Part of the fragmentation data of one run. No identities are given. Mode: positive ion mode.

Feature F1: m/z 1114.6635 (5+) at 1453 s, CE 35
MZ	1081.2972	1242.7529	1279.0544	1312.7668	1316.9583	1320.4430	1327.7604	1330.3297	1331.2755	1332.0277	1334.1986	1336.2405	1343.6423	1347.1219	1348.2222	1352.5703	1356.2811	1357.0507	1360.0804	1364.2601	1365.0884	1368.4263
I(rel)	21	15	26	14	14	13	29	17	22	17	13	17	23	18	26	100	29	14	13	36	24	27

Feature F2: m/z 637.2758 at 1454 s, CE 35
MZ	446.3232	454.3365	456.2885	470.2169	472.1406	474.2864	482.1507	500.1471	589.2532	590.3948	591.2723	600.9891	605.3734	607.1799	609.2402	617.2416	618.5721	619.2326
I(rel)	1	3	5	3	6	11	4	4	7	3	18	2	1	1	42	13	13	100

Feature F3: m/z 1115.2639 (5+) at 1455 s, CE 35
MZ	1081.0640	1081.8878	1082.6790	1096.8380	1279.1592	1323.7799	1327.7058	1330.8723	1332.0619	1348.1549	1349.3516	1351.9639	1352.8903	1353.9176	1356.6895	1357.8503	1364.5885	1365.5869	1366.5880	1368.2115	1369.3004	1371.9487
I(rel)	23	19	23	17	22	17	33	21	31	25	25	18	100	62	28	21	25	31	23	27	44	18

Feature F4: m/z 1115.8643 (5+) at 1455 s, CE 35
MZ	1081.7020	1082.7346	1086.5695	1089.7451	1092.3474	1097.7888	1279.9380	1313.6675	1328.1453	1330.9434	1332.0499	1336.6830	1348.1364	1349.0104	1352.6855	1353.6680	1357.0785	1361.5565	1364.5847	1365.5747	1368.9305	1369.8531
I(rel)	57	19	19	19	19	18	29	20	39	27	38	24	25	23	100	63	39	20	25	46	37	19

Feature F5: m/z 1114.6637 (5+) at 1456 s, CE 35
MZ	1081.1449	1094.9978	1099.4851	1274.1501	1278.9512	1309.5089	1312.7161	1327.4553	1330.7130	1331.9231	1333.9669	1335.7434	1347.7571	1352.0031	1352.6399	1353.5958	1356.0862	1356.8270	1360.5974	1364.1833	1365.0657	1368.5798
I(rel)	80	26	24	28	78	25	27	66	73	78	24	29	66	83	78	24	60	59	28	34	74	100

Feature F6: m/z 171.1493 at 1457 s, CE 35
MZ	72.0673	73.0447	93.0992	101.0395	109.1207	113.1429	125.1403	125.9214	127.1332	128.1659	129.0887	130.1011	143.1412	147.9223	149.9210	153.1442	156.1380
I(rel)	100	8	2	6	2	5	5	2	3	1	5	24	11	2	2	32	3

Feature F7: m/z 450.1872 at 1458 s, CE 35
MZ	142.0743	146.1368	164.0957	180.1557	182.1318	285.2869	303.1035	304.0935	309.0601	311.0677	312.1985	320.9977	414.2027	415.0122	432.0940	433.1419	440.0208
I(rel)	1	1	5	3	5	3	69	2	30	100	1	26	2	2	78	3	1

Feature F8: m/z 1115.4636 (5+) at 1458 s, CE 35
MZ	1081.6364	1091.8458	1097.2539	1279.2637	1323.6182	1324.6649	1327.6425	1328.4257	1330.6158	1332.3612	1347.9924	1348.8531	1352.6766	1353.4844	1356.7396	1357.6781	1361.0765	1362.0905	1364.7365	1365.6588	1368.7234	1369.4044
I(rel)	52	29	41	40	27	22	30	31	25	40	42	28	100	83	61	28	20	22	38	80	45	23

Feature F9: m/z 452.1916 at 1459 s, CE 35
MZ	164.1310	180.2276	182.1516	287.2137	293.2100	303.1360	305.2682	309.1310	311.0295	312.2147	313.1649	322.3145	323.1052	381.1538	398.9111	411.2836	415.9496	416.9921	432.0736	433.1751	434.1630	434.9989
I(rel)	5	2	6	4	2	3	54	17	52	5	49	3	18	5	2	2	3	4	2	5	100	2

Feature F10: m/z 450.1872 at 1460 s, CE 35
MZ	130.0880	164.2050	180.1026	182.1104	259.1250	285.2554	303.1414	304.1677	308.9890	311.0742	312.2480	321.0491	369.1735	387.0028	414.2169	415.0285	432.1172	433.0549
I(rel)	1	5	3	7	1	5	73	4	33	100	3	24	1	1	1	3	78	6

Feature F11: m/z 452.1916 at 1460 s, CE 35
MZ	164.0241	166.1483	182.0881	184.0125	287.2761	303.2146	305.2744	309.0690	311.1335	313.1011	323.0524	355.0797	381.0930	384.1360	399.2297	417.3749	423.8148	432.2194	434.0453	434.7949
I(rel)	3	2	4	3	5	2	53	14	45	56	25	2	1	1	3	4	1	3	100	2

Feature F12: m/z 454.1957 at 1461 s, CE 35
MZ	146.0532	148.1966	166.1254	182.2179	184.1866	207.1783	261.2733	305.2154	307.0237	311.1598	313.1518	314.0453	315.2201	318.9294	325.0987	351.6623	378.3132	390.7036	418.2511	434.0826	436.0585	436.7986
I(rel)	2	1	5	7	8	1	2	45	53	40	100	2	3	2	26	1	2	2	9	54	83	3

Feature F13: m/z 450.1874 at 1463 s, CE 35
MZ	130.0398	164.1324	180.1865	182.0117	285.2832	292.9132	303.0944	304.1786	309.0375	310.9695	312.0501	321.1320	367.4178	368.3333	369.2823	385.1294	405.1050	414.0409	415.0163	430.9246	432.1579	433.1570
I(rel)	1	5	3	5	3	2	71	5	33	100	4	21	2	3	2	2	2	3	3	6	81	8

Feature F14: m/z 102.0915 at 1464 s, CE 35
MZ	70.0586	87.9043	95.0294
I(rel)	96	100	51

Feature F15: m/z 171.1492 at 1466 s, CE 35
MZ	89.1268	129.0914	130.0996	143.0252	150.1269	153.1584
I(rel)	100	1	5	1	1	6

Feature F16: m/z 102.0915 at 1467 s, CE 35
MZ	79.0135	85.0604	89.8711
I(rel)	2	30	100

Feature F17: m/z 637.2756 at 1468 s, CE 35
MZ	398.1970	454.2222	472.2725	473.2242	474.2032	480.1639	481.7095	482.4061	498.1497	500.2628	589.2547	590.3881	591.3291	592.2938	607.2496	608.2943	609.2617	610.3672	617.2422	618.4205	619.2851	620.2029
I(rel)	1	2	5	2	4	2	1	1	1	2	6	3	5	2	6	3	8	2	100	54	78	18

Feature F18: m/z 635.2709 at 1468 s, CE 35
MZ	454.2584	472.1878	480.1996	589.2749	607.1979	617.1939
I(rel)	1	4	2	7	7	100

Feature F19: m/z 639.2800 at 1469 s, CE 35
MZ	456.2851	474.1779	476.2458	484.3165	502.2142	591.3029	592.1918	593.2486	610.1748	611.2603	618.3205	619.2493	620.3795	621.2634
I(rel)	1	3	3	2	1	3	1	6	2	8	3	16	33	100

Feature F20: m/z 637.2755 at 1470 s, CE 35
MZ	454.2264	472.1483	473.2169	474.2747	482.2986	500.0676	589.2623	590.2970	591.2946	592.2656	607.2259	608.2559	609.2195	610.2727	617.2148	618.4236	619.2680	620.2578
I(rel)	2	4	2	3	1	1	4	2	4	2	5	2	5	1	100	47	70	20

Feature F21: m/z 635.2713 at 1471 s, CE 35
MZ	398.1160	454.3160	472.2120	480.2146	498.2215	589.3049	607.3727	617.2158
I(rel)	1	1	3	2	1	5	4	100

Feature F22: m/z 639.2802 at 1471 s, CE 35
MZ	456.2852	474.0981	475.2835	476.3182	484.3093	502.2122	591.2837	592.3078	593.3731	610.5005	611.2667	618.4041	619.3531	620.5106	621.2414
I(rel)	2	4	1	2	2	2	3	1	6	3	6	4	19	42	100

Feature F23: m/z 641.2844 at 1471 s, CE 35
MZ	458.2103	476.1345	478.3291	486.3044	504.1647	593.1702	594.4647	595.3600	612.5114	613.2631	620.4461	621.2540	622.3682	623.2532
I(rel)	1	6	1	3	1	5	1	4	3	6	4	20	24	100

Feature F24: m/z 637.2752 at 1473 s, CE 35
MZ	398.1597	454.2151	456.2883	472.1906	473.2151	474.1935	480.1704	482.2330	500.2072	589.1933	590.2280	591.3365	592.2474	607.2209	608.3454	609.2677	610.3050	617.2961	618.2498	619.2357	620.2991
I(rel)	1	1	1	4	1	3	1	1	1	4	2	5	2	6	2	5	1	100	34	91	14

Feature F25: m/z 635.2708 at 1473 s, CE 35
MZ	398.2387	454.3384	472.2582	480.2023	498.1333	589.2405	607.2819	617.2002
I(rel)	1	1	3	2	1	6	6	100

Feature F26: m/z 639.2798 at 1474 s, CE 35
MZ	456.2196	473.5277	474.2273	475.1751	476.2578	483.3320	484.2217	502.2403	591.2775	592.2375	593.2624	610.3505	611.2446	618.2674	619.2153	620.3582	621.2498
I(rel)	2	1	4	1	3	1	2	2	2	2	5	3	7	2	15	34	100

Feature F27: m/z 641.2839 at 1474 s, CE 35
MZ	458.2255	476.2492	478.1895	486.3413	503.5933	504.2935	593.3591	594.8437	595.4468	612.0070	613.2278	620.5884	621.3049	622.4271	623.2346	623.8553
I(rel)	2	6	1	2	1	2	5	1	4	2	9	3	24	20	100	1

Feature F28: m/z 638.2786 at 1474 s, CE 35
MZ	456.2036	472.1526	473.3197	474.2633	475.2473	482.1469	483.1146	500.1622	501.1162	589.3787	590.2682	591.3906	592.2559	609.2162	610.3005	617.2618	618.4278	619.2217	620.2315
I(rel)	2	2	2	6	3	2	2	3	2	1	2	5	6	8	7	5	14	47	100

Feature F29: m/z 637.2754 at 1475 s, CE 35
MZ	398.1965	454.1378	455.3251	472.2140	473.2816	474.1913	480.2026	482.2598	498.1502	500.1331	589.2773	590.2316	591.2505	592.2581	607.1246	608.1831	609.2366	610.2654	617.2579	618.4188	619.2572	620.2217
I(rel)	2	3	1	8	2	5	2	3	2	2	9	3	8	3	8	3	10	2	100	46	81	24

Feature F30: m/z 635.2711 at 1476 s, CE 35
MZ	398.2231	454.1257	470.2211	472.1517	480.2164	498.1389	589.3133	607.1531	617.1710
I(rel)	2	3	2	6	3	2	10	11	100

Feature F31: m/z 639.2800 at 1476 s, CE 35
MZ	400.2847	456.2567	458.2286	472.1954	473.3679	474.1774	475.1529	476.2890	483.3313	484.1527	502.2255	590.2904	591.2867	592.3896	593.2979	603.2626	610.3801	611.2179	618.4399	619.3799	620.4420	621.2692
I(rel)	2	3	3	2	2	7	3	6	2	5	3	1	8	4	10	2	9	17	6	23	44	100

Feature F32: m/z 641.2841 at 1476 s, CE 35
MZ	400.2073	456.1321	458.2243	474.2440	475.3583	476.2155	477.3126	478.2872	485.2241	486.2886	504.1947	592.3697	593.2828	594.3036	595.2380	611.3147	612.3276	613.2124	620.4073	621.2759	622.2396	623.2496
I(rel)	2	2	4	3	3	11	2	2	2	5	3	4	11	3	7	2	8	18	9	33	32	100

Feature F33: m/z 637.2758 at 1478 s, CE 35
MZ	398.2206	454.2125	456.2020	472.1942	473.3066	474.1932	480.1764	482.1640	498.1941	500.1786	589.2218	590.2673	591.3165	592.1910	607.1685	608.3242	609.2340	610.1868	617.2360	618.3312	619.2025	620.2440
I(rel)	4	6	5	15	5	11	3	5	3	4	15	7	16	6	18	9	17	6	100	46	88	32

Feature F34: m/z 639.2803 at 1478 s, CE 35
MZ	400.1636	456.2684	458.2922	473.3893	474.2213	475.2286	476.2062	483.5262	484.1951	501.1693	502.2530	590.4016	591.2424	592.3105	593.2647	609.1617	610.2416	611.1813	618.2551	619.3260	620.2253	621.2201
I(rel)	3	6	3	3	11	4	8	3	6	2	4	2	10	7	14	2	11	23	5	27	39	100

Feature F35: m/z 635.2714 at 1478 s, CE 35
MZ	235.1591	398.2556	426.1163	444.3133	452.1122	454.1996	470.1982	472.1554	480.2323	498.1682	589.2328	599.1377	607.1865	617.1802
I(rel)	1	3	1	2	1	6	3	13	7	5	21	2	20	100

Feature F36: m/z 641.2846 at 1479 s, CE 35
MZ	400.2026	448.1445	458.3241	474.0429	475.1498	476.2092	477.2150	478.1779	485.3293	486.2118	504.2112	592.3509	593.3002	594.2526	595.2659	611.2357	612.4308	613.2735	620.3318	621.2751	622.4303	623.2516
I(rel)	4	3	7	5	4	20	3	4	3	8	5	4	20	5	12	4	15	26	10	45	48	100

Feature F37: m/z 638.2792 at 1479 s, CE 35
MZ	400.2793	454.1020	456.2580	457.1949	472.2503	473.4239	474.1788	475.3004	482.1302	483.1432	500.1196	501.1536	589.2834	590.4818	591.2859	592.3017	609.2370	610.2154	617.2018	618.5309	619.2645	620.1778
I(rel)	2	3	5	3	7	5	15	7	7	4	7	2	4	5	15	12	31	17	11	16	100	61

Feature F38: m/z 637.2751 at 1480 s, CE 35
MZ	398.2381	454.2108	456.3477	472.1827	473.2508	474.2474	480.2272	482.1703	498.1553	500.1290	589.1850	590.2358	591.2615	592.3073	607.2092	608.3289	609.1767	610.2880	617.1911	618.4015	619.2977	620.3162
I(rel)	4	9	5	18	6	12	4	6	5	5	18	8	18	9	23	9	23	7	100	51	94	26

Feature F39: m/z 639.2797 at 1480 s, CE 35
MZ	400.2712	456.2351	458.2360	472.1528	473.4472	474.2452	475.4331	476.3315	483.3845	484.2570	502.2247	591.3067	592.3809	593.2881	603.3372	609.5549	610.4830	611.2524	618.3995	619.2571	620.2299	621.2401
I(rel)	3	5	3	3	3	12	4	7	3	7	4	13	8	15	3	4	14	24	6	24	43	100

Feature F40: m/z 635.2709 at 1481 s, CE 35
MZ	235.2611	398.2137	426.1769	444.1959	454.2483	470.1987	472.1765	480.2588	498.1263	589.2599	599.2751	607.2493	617.1609
I(rel)	1	3	1	2	6	3	14	7	4	23	3	22	100

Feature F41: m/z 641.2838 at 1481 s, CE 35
MZ	400.2047	456.2881	458.2401	474.2453	475.3845	476.2183	477.2150	478.2900	486.2120	504.2163	591.3494	592.4471	593.2942	594.4093	595.2525	611.2545	612.3782	613.2842	620.5067	621.2520	622.2023	623.2643
I(rel)	4	3	6	4	5	17	3	4	8	4	3	6	18	6	9	4	14	30	17	35	39	100

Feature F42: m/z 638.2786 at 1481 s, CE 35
MZ	400.2551	454.2352	455.4031	456.2662	457.3167	472.2736	473.2983	474.2395	475.3058	482.2194	483.1882	500.1993	589.2488	590.4271	591.3173	592.3038	601.2873	609.2369	610.2881	617.2458	619.1650	620.2158
I(rel)	2	3	2	5	3	7	3	16	7	5	3	5	4	4	15	11	2	31	15	10	100	55

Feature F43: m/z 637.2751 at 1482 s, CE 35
MZ	398.2244	454.1615	455.3110	456.1977	472.1271	473.2249	474.2453	482.1768	498.2054	500.1634	589.2115	590.2778	591.2917	592.2308	607.2296	608.4294	609.2291	610.1908	617.2420	618.3264	619.2244	620.2457
I(rel)	4	8	4	5	19	6	13	7	5	5	19	7	20	7	23	11	23	8	99	48	100	33

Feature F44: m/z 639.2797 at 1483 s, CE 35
MZ	400.1894	456.2874	458.3013	472.1651	473.3952	474.2214	475.2601	476.2258	484.2393	501.2302	502.1854	590.5389	591.2919	592.3237	593.2841	609.6900	610.4742	611.2618	618.4147	619.4268	620.3895	621.2783
I(rel)	3	7	4	4	4	14	6	10	9	3	6	3	15	9	18	5	17	29	9	33	62	100

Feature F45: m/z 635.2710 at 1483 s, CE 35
MZ	235.1296	398.1722	426.2891	444.2313	454.2333	470.1647	472.2290	480.2050	498.2331	571.3731	589.2431	599.3069	607.1973	617.1890
I(rel)	1	4	1	2	6	4	13	8	4	1	23	3	25	100

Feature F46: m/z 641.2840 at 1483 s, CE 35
MZ	400.3453	448.2387	458.2489	474.1147	475.1664	476.2269	477.1927	478.3211	485.3738	486.1920	504.1705	592.4262	593.3284	594.2912	595.2923	611.3610	612.4138	613.2617	620.2964	621.2609	622.4434	623.2338
I(rel)	4	4	10	6	5	25	5	5	5	10	7	8	27	9	14	6	22	36	17	54	80	100

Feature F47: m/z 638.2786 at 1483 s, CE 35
MZ	235.2136	398.2078	454.1967	456.2808	457.1830	472.1458	473.4211	474.2077	475.2973	482.2781	483.1780	500.0930	589.3063	590.4164	591.2955	592.3552	601.3004	609.2355	610.2047	617.2247	619.1945	620.1905
I(rel)	2	2	3	5	2	7	3	13	4	5	2	5	4	3	17	7	2	29	9	10	100	34

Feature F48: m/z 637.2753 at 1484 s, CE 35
MZ	454.1647	456.2683	470.0336	472.2052	473.2025	474.2128	480.1996	482.2133	498.1171	500.2108	589.2505	590.3077	591.2675	592.3161	607.2141	608.3689	609.2200	610.1942	617.2243	618.2210	619.2593	620.1802
I(rel)	7	4	4	17	6	13	4	6	4	4	17	9	16	7	22	10	24	8	100	39	100	27

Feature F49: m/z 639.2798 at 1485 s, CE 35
MZ	400.2780	456.2876	458.2972	472.0753	473.3859	474.1836	475.1400	476.3121	483.1346	484.3043	502.2365	590.5269	591.2808	592.2626	593.2410	609.4310	610.4092	611.3007	618.2292	619.2510	620.1926	621.2263
I(rel)	3	7	4	3	3	14	5	10	2	9	6	3	13	8	17	3	14	27	6	26	43	100

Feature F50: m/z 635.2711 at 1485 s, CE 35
MZ	235.2037	261.2145	398.2402	426.2693	444.1904	452.2629	454.1816	470.0983	472.2050	480.2313	498.2074	589.2360	599.2393	607.1508	617.2351
I(rel)	1	1	3	1	2	1	7	4	14	7	4	25	3	22	100

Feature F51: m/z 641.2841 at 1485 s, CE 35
MZ	400.2332	456.1904	458.2858	474.1765	475.3683	476.2310	477.1655	478.2491	486.3006	504.2551	591.2377	592.2641	593.2485	594.3321	595.2685	611.2019	612.4157	613.2601	620.3666	621.2800	622.2388	623.2542
I(rel)	4	3	8	5	5	17	4	5	10	7	3	5	23	6	12	4	20	28	13	41	42	100

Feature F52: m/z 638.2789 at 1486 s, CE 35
MZ	398.2163	400.2432	446.2318	454.2208	456.2826	457.2077	472.1720	473.2626	474.2470	475.1984	482.2617	500.1876	589.2708	590.5531	591.3341	592.2938	601.2563	609.1655	610.2465	617.2220	619.2327	620.2267
I(rel)	1	2	1	3	4	2	6	2	13	3	5	5	4	3	15	6	2	29	9	9	100	26

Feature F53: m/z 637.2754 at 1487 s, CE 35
MZ	454.1738	456.2463	472.2275	473.3512	474.1633	475.2854	480.1241	482.2407	498.1797	500.1490	589.2690	590.3997	591.2903	592.2684	607.1827	608.3174	609.2598	610.2940	617.2210	618.4150	619.2563	620.2687
I(rel)	8	4	19	6	12	4	5	6	4	4	21	10	17	6	21	8	22	7	100	52	85	27

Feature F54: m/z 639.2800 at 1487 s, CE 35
MZ	456.2604	458.2926	472.2035	473.1779	474.2740	475.2431	476.1873	483.4628	484.2795	501.3741	502.2583	590.4188	591.3823	592.3134	593.2943	609.5056	610.2245	611.2601	618.2059	619.3725	620.3919	621.2667
I(rel)	8	4	4	3	18	6	12	4	8	4	6	4	17	10	22	4	16	37	8	39	68	100

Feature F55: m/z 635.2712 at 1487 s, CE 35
MZ	235.2619	261.1548	398.2682	426.3259	444.2574	454.2267	470.0726	472.1787	480.2353	498.2181	589.2189	599.2724	607.1505	617.1889
I(rel)	1	1	3	1	2	7	4	15	7	4	28	3	25	100

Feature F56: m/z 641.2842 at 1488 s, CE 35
MZ	400.2393	456.2727	458.2616	474.2125	475.3137	476.2323	477.3051	478.2319	486.2788	504.1459	592.3175	593.2628	594.2552	595.2306	603.3319	611.3877	612.2326	613.2226	620.1490	621.2230	622.2522	623.1909
I(rel)	4	4	9	6	6	21	3	4	8	7	7	25	7	15	3	6	14	37	12	53	44	100

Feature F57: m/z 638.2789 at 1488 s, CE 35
MZ	398.2404	454.1892	456.2740	457.2346	472.1927	473.3923	474.2308	475.1528	482.1534	483.2106	500.1763	501.2932	589.2148	590.3992	591.3282	592.2448	601.3224	609.1407	610.2321	617.2067	619.1809	620.1981
I(rel)	2	4	5	2	7	4	13	5	6	2	6	2	5	4	18	9	2	29	12	10	100	34

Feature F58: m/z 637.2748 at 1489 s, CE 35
MZ	398.1739	454.1973	456.2399	470.0992	472.1241	473.2191	474.2367	482.1826	498.1596	500.1881	589.2209	590.3557	591.3356	592.3021	607.1563	608.4274	609.2250	610.2828	617.2294	618.2048	619.2273	620.2197
I(rel)	4	10	6	4	19	5	15	7	3	5	24	11	25	9	25	9	25	8	100	36	97	30

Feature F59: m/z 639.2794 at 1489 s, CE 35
MZ	456.3035	458.2899	472.2346	473.4887	474.2697	475.2607	476.1988	483.3999	484.2853	501.3571	502.1992	590.4396	591.3721	592.4372	593.2557	609.4533	610.4039	611.2505	618.4410	619.2372	620.2122	621.2574
I(rel)	6	5	5	6	15	5	12	3	7	4	6	4	21	13	20	5	21	31	11	32	55	100

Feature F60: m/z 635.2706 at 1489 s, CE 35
MZ	261.1065	398.2639	426.2014	444.2291	452.2061	454.2161	470.1227	472.2057	480.1887	498.1537	571.2805	589.2373	599.3242	607.1351	617.2144
I(rel)	1	3	2	3	1	7	5	16	6	6	1	31	3	27	100

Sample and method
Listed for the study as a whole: Physcomitrium patens, blank sample
Acquired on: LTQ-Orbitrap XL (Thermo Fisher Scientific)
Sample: organism: Physcomitrium patens; strain: Gransden; tissue: gametophore
Project: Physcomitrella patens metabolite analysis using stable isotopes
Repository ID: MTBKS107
